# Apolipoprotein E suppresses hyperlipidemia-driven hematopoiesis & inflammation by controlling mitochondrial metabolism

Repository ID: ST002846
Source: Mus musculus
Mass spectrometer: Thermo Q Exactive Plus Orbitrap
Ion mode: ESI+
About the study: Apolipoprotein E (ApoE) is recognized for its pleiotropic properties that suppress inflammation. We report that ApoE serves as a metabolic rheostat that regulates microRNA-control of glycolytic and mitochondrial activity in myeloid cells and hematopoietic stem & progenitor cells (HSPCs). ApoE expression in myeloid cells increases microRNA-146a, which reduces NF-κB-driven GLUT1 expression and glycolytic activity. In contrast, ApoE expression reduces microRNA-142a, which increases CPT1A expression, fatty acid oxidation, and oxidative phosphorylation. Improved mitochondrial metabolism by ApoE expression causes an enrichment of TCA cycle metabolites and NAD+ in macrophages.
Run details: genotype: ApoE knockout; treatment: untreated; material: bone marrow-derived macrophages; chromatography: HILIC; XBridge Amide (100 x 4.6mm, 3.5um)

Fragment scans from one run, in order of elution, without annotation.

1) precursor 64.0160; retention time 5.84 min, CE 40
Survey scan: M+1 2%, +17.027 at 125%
VS (70-100%): [51.740 59.643]

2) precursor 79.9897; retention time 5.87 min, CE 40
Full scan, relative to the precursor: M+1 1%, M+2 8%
VS (70-100%): [51.141 73.190]

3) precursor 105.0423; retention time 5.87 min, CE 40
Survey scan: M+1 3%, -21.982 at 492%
VS (70-100%): [64.016]
S (30-70%): [62.060]
M (10-30%): [51.574 76.933 81.374]

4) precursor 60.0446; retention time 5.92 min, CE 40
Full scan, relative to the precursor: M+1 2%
VS (70-100%): [54.709]

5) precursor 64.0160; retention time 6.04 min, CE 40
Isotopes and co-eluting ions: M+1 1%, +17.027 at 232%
VS (70-100%): [64.018]
S (30-70%): [62.277]

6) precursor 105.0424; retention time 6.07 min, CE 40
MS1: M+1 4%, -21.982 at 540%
VS (70-100%): [64.016]
M (10-30%): [53.116 59.561 62.060 62.302 62.700 70.708 94.851 98.754]

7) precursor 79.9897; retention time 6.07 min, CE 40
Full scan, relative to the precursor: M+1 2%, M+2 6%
VS (70-100%): [80.050]

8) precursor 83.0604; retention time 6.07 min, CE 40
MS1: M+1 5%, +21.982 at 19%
VS (70-100%): [56.050]
S (30-70%): [63.534 70.573]

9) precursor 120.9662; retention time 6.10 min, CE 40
VS (70-100%): [72.331 72.808 73.103 78.768 81.477 86.903]

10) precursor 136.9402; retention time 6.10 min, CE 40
VS (70-100%): [72.406 81.569 117.362]

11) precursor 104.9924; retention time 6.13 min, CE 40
VS (70-100%): [64.016]
M (10-30%): [62.060]

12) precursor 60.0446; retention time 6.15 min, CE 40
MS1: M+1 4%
VS (70-100%): [53.932 57.952]

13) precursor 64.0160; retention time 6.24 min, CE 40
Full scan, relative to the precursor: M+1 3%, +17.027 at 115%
VS (70-100%): [50.799]

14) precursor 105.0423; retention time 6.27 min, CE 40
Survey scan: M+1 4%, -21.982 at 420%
VS (70-100%): [64.016]
M (10-30%): [62.060 63.966 66.047 94.132]

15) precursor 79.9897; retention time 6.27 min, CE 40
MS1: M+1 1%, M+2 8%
VS (70-100%): [56.053 58.891 59.801 74.336]

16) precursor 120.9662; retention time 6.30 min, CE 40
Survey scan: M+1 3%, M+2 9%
VS (70-100%): [73.880 75.344 100.309 100.484 116.593]
S (30-70%): [53.629]

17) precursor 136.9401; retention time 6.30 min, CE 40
VS (70-100%): [76.978]

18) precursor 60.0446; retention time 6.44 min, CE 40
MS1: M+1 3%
VS (70-100%): [60.044]
S (30-70%): [53.982 56.234 57.781]

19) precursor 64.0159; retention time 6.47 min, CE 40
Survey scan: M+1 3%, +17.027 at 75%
VS (70-100%): [51.236 57.984 60.447]

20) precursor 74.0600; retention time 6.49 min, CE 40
VS (70-100%): [58.065]
S (30-70%): [64.776 70.033]

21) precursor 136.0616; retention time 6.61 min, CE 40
VS (70-100%): [136.062]
W (0-10%): [91.054]

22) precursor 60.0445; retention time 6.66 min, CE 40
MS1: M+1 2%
VS (70-100%): [60.044]
S (30-70%): [53.539]

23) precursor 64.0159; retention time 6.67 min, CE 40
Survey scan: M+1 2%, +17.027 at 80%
VS (70-100%): [51.295 52.090 52.196 53.273 54.961 55.301 55.783 57.522 59.930 60.838]

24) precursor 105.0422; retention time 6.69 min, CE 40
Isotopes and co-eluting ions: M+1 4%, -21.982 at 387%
VS (70-100%): [64.016]
M (10-30%): [62.060 63.449 91.852]

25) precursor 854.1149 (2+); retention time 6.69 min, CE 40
VS (70-100%): [133.086]
S (30-70%): [177.112]
M (10-30%): [124.081]
W (0-10%): [131.070 144.594 146.094 221.137 644.679 1272.497 1365.298]

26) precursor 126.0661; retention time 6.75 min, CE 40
VS (70-100%): [108.045 126.066]

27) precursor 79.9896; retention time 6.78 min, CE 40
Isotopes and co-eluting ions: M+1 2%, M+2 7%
VS (70-100%): [55.671 58.054 68.345 71.752 74.189]

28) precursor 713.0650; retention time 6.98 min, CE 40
VS (70-100%): [88.064 177.044 179.041]
M (10-30%): [71.037 90.061 181.038]
W (0-10%): [73.034 105.090 124.040]

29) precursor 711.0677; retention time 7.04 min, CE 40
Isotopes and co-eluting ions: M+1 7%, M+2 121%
VS (70-100%): [177.043]
S (30-70%): [88.064 179.040]
M (10-30%): [71.037 90.061]
W (0-10%): [105.090 124.040 181.037]

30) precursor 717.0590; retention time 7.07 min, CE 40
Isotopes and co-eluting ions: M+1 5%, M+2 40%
VS (70-100%): [179.041]
S (30-70%): [88.064 90.061 177.044 181.038]
M (10-30%): [71.037]
W (0-10%): [73.034 105.090 107.087 183.035]
